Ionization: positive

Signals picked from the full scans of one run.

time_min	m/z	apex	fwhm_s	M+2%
0.07	236.932	8.5e0	4	-
0.08	163.943	7.1e0	6	-
0.08	114.978	1.4e1	4	-
0.10	135.950	1.1e1	5	-
0.12	115.966	9.1e0	5	-
0.14	195.909	9.1e0	6	-
0.14	139.967	1.3e1	4	-
0.18	186.959	2.7e1	17	-
0.19	114.974	1.1e1	3	-
0.20	182.957	1.0e1	5	-
0.22	128.957	4.5e1	21	-
0.22	158.005	2.3e1	6	-
0.22	118.945	1.0e1	6	-
0.22	195.918	9.1e0	3	-
0.23	112.969	9.1e0	5	-
0.23	179.061	7.1e0	3	-
0.24	102.020	1.9e1	3	-
0.25	101.968	6.8e0	3	-
0.25	113.969	5.5e1	29	-
0.26	107.956	9.1e0	7	-
0.29	112.963	1.1e1	3	-
0.30	130.006	1.0e1	2	-
0.30	135.953	9.8e0	4	-
0.30	128.954	3.4e1	8	-
0.32	102.023	8.1e0	3	-
0.32	107.000	8.1e0	4	-
0.33	118.948	1.7e1	12	-
0.35	145.935	2.5e1	4	-
0.35	114.971	1.7e1	9	-
0.36	112.966	1.2e1	3	-
0.36	139.971	1.3e1	9	-
0.40	130.972	4.5e1	2	-
0.41	156.973	9.1e0	5	-
0.42	158.003	2.2e1	3	-
0.42	139.966	1.2e1	2	-
0.42	135.949	1.2e1	13	-
0.44	140.959	8.8e0	4	-
0.45	130.969	3.4e1	3	-
0.46	281.041	7.1e0	7	-
0.47	130.008	7.4e0	6	-
0.47	107.000	6.1e0	5	-
0.52	145.935	2.2e1	4	-
0.52	112.962	1.2e1	3	-
0.52	128.954	3.9e1	10	-
0.54	142.965	1.4e1	6	-
0.54	102.021	1.1e1	9	-
0.56	114.974	1.1e1	4	-
0.56	111.036	8.1e0	3	-
0.57	118.951	1.1e1	5	-
0.57	139.963	9.2e0	3	-
0.57	241.872	9.1e0	7	-
0.57	163.941	7.1e0	4	-
0.58	130.972	4.6e1	10	-
0.60	143.961	2.0e1	12	-
0.60	112.965	9.9e0	5	-
0.60	107.962	6.4e0	5	-
0.61	130.013	1.5e1	4	-
0.63	102.018	1.2e1	3	-
0.64	130.969	3.7e1	4	-
0.65	186.958	1.9e1	5	-
0.66	142.967	1.4e1	5	-
0.68	146.167	3.8e1	3	-
0.69	787.746	2.4e1	2	-
0.70	524.866	6.2e1	3	-
0.70	269.944	5.9e1	3	-
0.70	100.030	4.4e1	4	-
0.70	496.883	4.2e1	3	-
0.70	450.882	3.8e1	3	-
0.70	153.035	3.7e1	4	-
0.70	110.685	3.2e1	3	-
0.70	130.022	3.1e1	3	-
0.70	115.993	3.0e1	3	-
0.70	786.746	2.6e1	3	-
0.70	156.018	2.6e1	4	-
0.70	151.957	1.9e1	4	-
0.70	681.781	1.7e1	4	-
0.70	654.804	1.5e1	4	-
0.70	815.691	1.0e1	3	-
0.71	300.897	6.2e1	3	-
0.71	613.835	5.9e1	3	-
0.71	555.824	5.3e1	2	-
0.71	452.877	4.7e1	2	-
0.71	528.842	4.7e1	3	-
0.71	445.818	3.8e1	3	-
0.71	529.837	3.7e1	4	-
0.71	498.880	3.6e1	4	-
0.71	123.046	3.4e1	4	-
0.71	241.994	3.1e1	3	-
0.71	301.880	2.9e1	4	-
0.71	870.751	2.4e1	2	-
0.71	267.920	2.3e1	4	-
0.71	733.695	1.5e1	3	-
0.71	816.707	1.2e1	3	-
0.71	134.998	9.1e0	3	-
0.72	244.861	4.9e1	4	-
0.72	557.820	4.7e1	4	-
0.72	702.740	4.2e1	3	-
0.72	117.953	3.5e1	2	-
0.72	152.038	3.0e1	3	-
0.72	232.924	2.8e1	3	-
0.72	703.729	2.8e1	3	-
0.72	105.013	2.7e1	3	-
0.73	298.930	3.3e1	3	-
0.73	113.971	2.7e1	4	-
0.78	990.462	5.7e1	3	-
0.78	1454.195	4.3e1	2	-
0.78	934.506	3.8e1	4	-
0.78	1327.271	3.6e1	3	-
0.79	1286.284	6.2e1	4	-
0.79	1042.409	6.0e1	2	-
0.79	1073.416	5.5e1	3	-
0.79	1083.409	5.5e1	3	-
0.79	1450.211	5.1e1	4	-
0.79	1291.288	4.1e1	3	-
0.80	1218.326	4.9e1	3	-
0.80	1402.235	3.9e1	3	-
0.83	116.036	4.0e1	2	-
0.85	120.070	5.0e1	3	-
0.87	177.063	4.4e1	3	-
0.87	118.090	4.1e1	3	-
0.87	203.051	4.1e1	4	-
0.87	130.971	1.2e1	4	-
0.88	204.077	1.5e1	3	-
0.88	202.942	1.4e1	3	-
0.90	457.090	5.9e1	3	-
0.90	116.049	3.2e1	2	-
0.94	161.094	5.9e1	4	-
0.94	109.034	5.4e1	3	-
0.94	448.149	5.3e1	5	-
0.94	1190.307	3.4e1	2	-
0.94	189.038	2.9e1	5	-
0.94	305.134	2.0e1	5	-
0.94	101.029	1.4e1	3	-
0.95	258.102	1.9e1	4	-
0.95	133.062	1.9e1	4	-
0.96	1080.186	5.4e1	4	-
0.96	542.102	3.8e1	3	-
0.96	713.641	2.1e1	3	-
0.96	462.158	2.2e1	3	-
0.97	673.144	4.1e1	4	-
0.98	837.065	5.6e1	6	-
0.98	275.984	5.3e1	10	-
0.98	776.055	4.2e1	5	-
0.98	836.069	3.9e1	4	-
0.98	161.090	3.0e1	4	-
0.98	102.058	2.0e1	5	-
0.99	134.051	4.9e1	6	-
1.00	454.985	1.9e1	4	-
1.00	219.092	1.7e1	3	-
1.01	531.035	3.8e1	5	-
1.01	494.986	5.0e1	7	-
1.01	277.966	4.8e1	3	-
1.01	305.128	2.0e1	4	-
1.01	889.994	1.5e1	2	-
1.02	489.165	2.2e1	3	-
1.03	102.062	1.7e1	6	-
1.03	123.058	7.1e0	5	-
1.07	286.901	1.4e1	4	-
1.08	189.040	2.1e1	8	-
1.08	337.069	1.1e1	4	-
1.09	134.047	1.4e1	6	-
1.09	111.045	7.7e0	3	-
1.10	543.085	3.4e1	4	-
1.10	205.944	2.2e1	7	-
1.10	113.969	2.1e1	9	-
1.11	333.950	1.8e1	4	-
1.11	361.974	1.5e1	9	-
1.12	321.951	2.6e1	4	-
1.12	494.979	2.0e1	4	-
1.12	322.959	3.7e1	3	-
1.12	139.040	2.3e1	12	-
1.12	115.044	1.9e1	6	-
1.13	205.950	3.3e1	5	-
1.13	348.061	3.3e1	5	-
1.13	138.056	2.1e1	4	-
1.15	276.109	5.4e1	4	-
1.15	460.185	1.1e1	5	-
1.17	276.115	5.9e1	5	-
1.17	128.035	7.1e0	4	-
1.18	128.957	2.3e1	4	-
1.19	275.987	2.9e1	5	-
1.19	148.062	2.8e1	7	-
1.19	396.013	2.6e1	4	-
1.19	129.028	1.4e1	4	-
1.20	158.965	3.0e1	5	-
1.20	143.039	1.8e1	7	-
1.21	128.954	2.6e1	5	-
1.21	259.955	1.3e1	4	-
1.23	141.967	3.8e1	7	-
1.23	143.963	1.9e1	4	-
1.24	277.097	4.0e1	4	-
1.24	130.974	2.0e1	3	-
1.25	127.044	1.7e1	3	-
1.25	241.961	8.1e0	3	-
1.26	189.037	2.1e1	4	-
1.26	114.972	1.6e1	7	-
1.27	275.984	2.7e1	3	-
1.29	101.025	1.9e1	4	-
1.29	119.089	1.5e1	4	-
1.30	104.112	2.7e1	11	-
1.30	127.040	1.6e1	4	-
1.30	109.034	7.1e0	3	-
1.31	136.065	4.1e1	3	-
1.31	147.087	1.5e1	2	-
1.32	364.053	6.2e1	4	-
1.33	322.072	1.8e1	3	-
1.33	175.109	1.4e1	3	-
1.34	189.040	2.1e1	9	-
1.34	130.012	6.5e0	4	-
1.36	242.987	5.2e1	7	-
1.36	125.028	1.3e1	4	-
1.37	141.964	5.2e1	13	-
1.37	130.969	2.7e1	12	-
1.37	405.976	9.1e0	3	-
1.38	115.047	2.2e1	5	-
1.40	304.958	1.4e1	3	-
1.40	406.115	8.1e0	4	-
1.40	202.956	7.1e0	3	-
1.41	157.018	2.4e1	3	-
1.41	322.570	1.0e1	4	-
1.42	143.962	1.2e1	5	-
1.42	152.060	1.1e1	6	-
1.43	113.968	2.7e1	6	-
1.44	104.059	3.1e1	5	-
1.44	118.949	7.2e0	7	-
1.45	158.963	3.5e1	10	-
1.45	320.139	1.3e1	4	-
1.45	203.047	9.2e0	5	-
1.46	461.946	4.3e1	3	-
1.46	115.047	1.7e1	7	-
1.47	123.011	2.2e1	3	-
1.47	243.991	1.1e1	4	-
1.47	404.959	9.1e0	5	-
1.48	222.058	5.9e1	2	-
1.48	450.957	5.6e1	3	-
1.48	148.062	2.1e1	14	-
1.49	673.128	4.4e1	3	-
1.49	187.102	2.2e1	5	-
1.49	409.994	1.7e1	3	-
1.49	246.951	8.3e0	4	-
1.50	439.970	5.3e1	3	-
1.50	391.958	3.6e1	3	-
1.50	406.131	3.4e1	3	-
1.50	181.996	6.5e0	4	-
1.51	215.014	4.9e1	2	-
1.51	147.032	3.5e1	4	-
1.51	187.110	2.4e1	4	-
1.51	436.961	1.7e1	3	-
1.51	127.045	6.9e0	4	-
1.51	263.951	2.3e1	5	-
1.51	364.055	8.2e0	4	-
1.52	544.075	1.1e1	4	-
1.53	348.055	3.1e1	4	-
1.53	130.973	2.3e1	2	-
1.53	104.115	1.7e1	4	-
1.54	130.058	1.6e1	4	-
1.55	166.080	1.3e1	4	-
1.55	153.042	8.1e0	5	-
1.58	113.969	3.0e1	8	-
1.58	170.084	2.3e1	4	-
1.59	128.959	2.9e1	9	-
1.59	256.126	2.0e1	6	-
1.62	130.054	3.2e1	5	-
1.63	228.965	4.6e1	4	-
1.64	143.963	2.0e1	6	-
1.65	158.965	5.2e1	3	-
1.65	182.081	1.8e1	7	-
1.65	385.073	8.1e0	4	-
1.67	124.053	2.5e1	7	-
1.68	130.971	3.8e1	30	-
1.68	104.107	1.2e1	6	-
1.68	102.014	6.1e0	3	-
1.69	113.971	2.6e1	6	-
1.70	169.016	7.1e0	4	-
1.71	130.010	8.1e0	3	-
1.72	166.059	3.3e1	4	-
1.72	643.138	2.7e1	4	-
1.72	128.956	2.7e1	4	-
1.75	148.059	8.1e0	4	-
1.76	130.016	1.1e1	3	-
1.77	143.966	1.3e1	8	-
1.78	112.958	7.1e0	4	-
1.80	104.113	9.1e0	2	-
1.80	135.947	6.4e0	4	-
1.81	514.101	3.4e1	5	-
1.81	290.564	9.1e0	3	-
1.81	102.022	8.9e0	4	-
1.82	514.094	3.2e1	4	-
1.82	323.071	2.9e1	5	-
1.82	696.024	9.1e0	4	-
1.83	158.962	5.2e1	11	-
1.83	385.066	1.9e1	7	-
1.84	330.052	5.2e1	4	-
1.84	111.027	1.0e1	4	-
1.84	115.046	8.1e0	6	-
1.84	113.039	6.0e1	3	-
1.84	143.965	1.6e1	3	-
1.84	158.006	1.6e1	5	-
1.84	310.125	1.2e1	3	-
1.86	115.041	7.9e0	6	-
1.86	145.005	7.1e0	6	-
1.87	229.152	6.2e1	6	-
1.89	614.127	5.5e1	2	-
1.89	290.973	4.6e1	3	-
1.89	298.559	2.8e1	4	-
1.89	130.053	4.6e1	14	-
1.89	189.953	3.6e1	3	-
1.89	269.153	3.1e1	4	-
1.90	152.059	2.7e1	3	-
1.91	229.147	3.0e1	4	-
1.91	112.965	1.0e1	4	-
1.92	142.056	1.7e1	4	-
1.93	123.052	1.5e1	2	-
1.94	170.047	5.9e1	3	-
1.94	233.145	2.0e1	3	-
1.94	114.974	1.6e1	3	-
1.95	169.016	4.7e1	3	-
1.99	143.960	1.3e1	5	-
2.00	247.126	2.1e1	4	-
2.00	410.978	8.5e0	3	-
2.00	128.955	3.2e1	9	-
2.00	241.148	2.7e1	5	-
2.00	219.133	2.2e1	3	-
2.01	158.005	2.5e1	3	-
2.01	130.017	8.6e0	3	-
2.04	116.075	3.0e1	4	-
2.05	133.112	5.9e1	3	-
2.07	117.937	8.5e0	7	-
2.10	128.953	3.5e1	6	-
2.10	111.018	9.6e0	3	-
2.11	182.975	1.4e1	5	-
2.11	112.962	1.2e1	5	-
2.12	184.062	2.6e1	2	-
2.13	130.970	5.3e1	19	-
2.13	111.989	1.0e1	6	-
2.14	112.968	1.7e1	2	-
2.15	130.013	8.5e0	5	-
2.15	156.976	7.3e0	4	-
2.16	115.972	6.4e0	5	-
2.19	261.140	5.3e1	3	-
2.22	145.931	1.5e1	4	-
2.22	111.021	1.4e1	4	-
2.22	102.017	1.3e1	13	-
2.23	128.958	4.2e1	5	-
2.23	169.973	1.1e1	2	-
2.23	236.935	7.9e0	4	-
2.25	158.003	3.1e1	4	-
2.25	116.983	7.1e0	5	-
2.27	160.079	3.9e1	2	-
2.27	186.952	2.1e1	10	-
2.27	111.025	1.4e1	13	-
2.27	179.074	1.0e1	6	-
2.27	290.150	7.1e0	3	-
2.27	203.138	4.1e1	2	-
2.30	538.107	1.1e1	6	-
2.32	141.963	4.8e1	25	-
2.33	130.010	1.3e1	8	-
2.38	179.047	1.3e1	8	-
2.39	102.017	1.1e1	4	-
2.39	156.966	7.1e0	7	-
2.40	145.935	1.2e1	6	-
2.40	143.958	8.1e0	3	-
2.41	130.972	5.6e1	18	-
2.43	111.023	2.0e1	6	-
2.47	114.977	1.6e1	4	-
2.48	128.955	4.5e1	10	-
2.48	112.961	9.3e0	3	-
2.49	112.020	7.1e0	2	-
2.49	143.040	7.0e0	4	-
2.51	100.518	1.0e1	5	-
2.52	219.964	1.9e1	3	-
2.52	111.025	1.4e1	3	-
2.54	114.974	1.5e1	8	-
2.55	452.142	1.4e1	5	-
2.55	184.984	8.3e0	5	-
2.55	103.060	2.5e1	3	-
2.56	131.056	4.3e1	5	-
2.56	107.053	1.3e1	5	-
2.59	179.066	1.5e1	3	-
2.59	188.043	1.2e1	4	-
2.59	110.026	1.0e1	7	-
2.60	434.144	2.9e1	4	-
2.60	145.931	1.2e1	4	-
2.61	111.028	1.6e1	7	-
2.61	149.966	6.6e0	4	-
2.62	206.048	1.3e1	4	-
2.65	130.969	4.4e1	4	-
2.65	115.972	1.4e1	8	-
2.67	111.023	1.6e1	3	-
2.68	182.966	1.3e1	6	-
2.70	233.142	1.2e1	2	-
2.71	130.014	1.7e1	5	-
2.72	404.137	4.8e1	3	-
2.72	132.104	8.1e0	2	-
2.73	111.027	2.0e1	4	-
2.74	236.933	9.1e0	3	-
2.75	186.958	2.4e1	4	-
2.75	130.019	1.2e1	3	-
2.76	141.963	3.6e1	12	-
2.76	159.969	1.2e1	4	-
